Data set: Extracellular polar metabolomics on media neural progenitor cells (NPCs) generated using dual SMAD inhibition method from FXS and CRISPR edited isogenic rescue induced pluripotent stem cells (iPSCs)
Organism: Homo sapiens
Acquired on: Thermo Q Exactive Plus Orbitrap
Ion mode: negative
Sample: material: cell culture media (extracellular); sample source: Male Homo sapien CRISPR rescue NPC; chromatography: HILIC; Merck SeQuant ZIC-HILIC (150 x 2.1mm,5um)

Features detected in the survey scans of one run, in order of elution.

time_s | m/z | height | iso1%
212 | 161.082 | 3.2e5 | -
212 | 165.077 | 3.1e5 | -
212 | 97.039 | 3.1e5 | -
212 | 152.045 | 3.1e5 | -
212 | 134.071 | 3.0e5 | -
212 | 188.057 | 3.0e5 | -
212 | 191.057 | 2.9e5 | -
212 | 100.039 | 2.9e5 | -
212 | 96.008 | 2.9e5 | -
212 | 120.019 | 2.8e5 | -
212 | 174.066 | 2.8e5 | -
212 | 84.008 | 2.7e5 | -
212 | 156.056 | 2.7e5 | -
212 | 147.030 | 2.6e5 | -
212 | 167.978 | 2.5e5 | -
212 | 164.082 | 2.5e5 | -
212 | 191.093 | 2.5e5 | -
212 | 139.050 | 2.4e5 | -
212 | 166.061 | 2.4e5 | -
212 | 127.050 | 2.4e5 | -
212 | 196.062 | 2.4e5 | -
212 | 158.071 | 2.4e5 | -
212 | 199.073 | 2.3e5 | -
212 | 169.051 | 2.2e5 | -
212 | 151.050 | 2.2e5 | -
212 | 203.093 | 2.2e5 | -
212 | 211.073 | 2.2e5 | -
212 | 113.034 | 2.2e5 | -
212 | 204.088 | 2.2e5 | -
212 | 200.057 | 2.1e5 | -
212 | 142.040 | 2.1e5 | -
212 | 178.061 | 2.1e5 | -
212 | 255.100 | 2.1e5 | -
212 | 162.030 | 2.1e5 | -
212 | 112.039 | 2.1e5 | -
212 | 176.082 | 2.1e5 | -
212 | 155.035 | 2.0e5 | -
212 | 230.104 | 2.0e5 | -
212 | 151.061 | 1.9e5 | -
212 | 142.050 | 1.9e5 | -
212 | 176.057 | 1.9e5 | -
212 | 199.062 | 1.9e5 | -
212 | 177.041 | 1.9e5 | -
212 | 205.073 | 1.8e5 | -
212 | 243.100 | 1.8e5 | -
212 | 176.046 | 1.8e5 | -
212 | 182.046 | 1.8e5 | -
212 | 140.045 | 1.7e5 | -
212 | 98.035 | 1.7e5 | -
212 | 104.024 | 1.7e5 | -
212 | 153.030 | 1.6e5 | -
212 | 115.014 | 1.6e5 | -
212 | 94.040 | 1.6e5 | -
212 | 97.003 | 1.6e5 | -
212 | 185.046 | 1.5e5 | -
212 | 137.071 | 1.5e5 | -
212 | 115.050 | 1.5e5 | -
212 | 215.093 | 1.5e5 | -
212 | 137.046 | 1.5e5 | -
212 | 203.057 | 1.4e5 | -
212 | 126.019 | 1.4e5 | -
212 | 188.093 | 1.4e5 | -
212 | 84.019 | 1.4e5 | -
212 | 201.089 | 1.3e5 | -
212 | 100.003 | 1.3e5 | -
212 | 174.041 | 1.3e5 | -
212 | 115.029 | 1.2e5 | -
212 | 212.057 | 1.2e5 | -
212 | 187.073 | 1.2e5 | -
212 | 117.045 | 1.2e5 | -
212 | 165.041 | 1.2e5 | -
212 | 170.046 | 1.2e5 | -
212 | 100.998 | 1.1e5 | -
212 | 149.071 | 1.1e5 | -
212 | 96.044 | 1.1e5 | -
212 | 189.041 | 1.1e5 | -
212 | 95.060 | 1.1e5 | -
212 | 178.072 | 1.1e5 | -
212 | 76.987 | 1.0e5 | -
212 | 220.083 | 1.0e5 | -
212 | 190.061 | 1.0e5 | -
212 | 215.068 | 1.0e5 | -
212 | 197.083 | 9.9e4 | -
212 | 126.030 | 9.9e4 | -
212 | 241.121 | 9.6e4 | -
212 | 125.071 | 8.7e4 | -
212 | 231.100 | 8.5e4 | -
212 | 149.082 | 8.2e4 | -
212 | 141.029 | 8.1e4 | -
212 | 206.068 | 8.1e4 | -
212 | 168.041 | 7.8e4 | -
212 | 153.066 | 7.8e4 | -
212 | 259.095 | 7.1e4 | -
212 | 140.071 | 6.3e4 | -
212 | 225.077 | 6.1e4 | -
213 | 208.064 | 1.7e5 | -
213 | 137.023 | 1.7e5 | -
213 | 117.054 | 1.4e5 | -
213 | 181.071 | 5.9e4 | -
215 | 157.991 | 1.0e5 | -
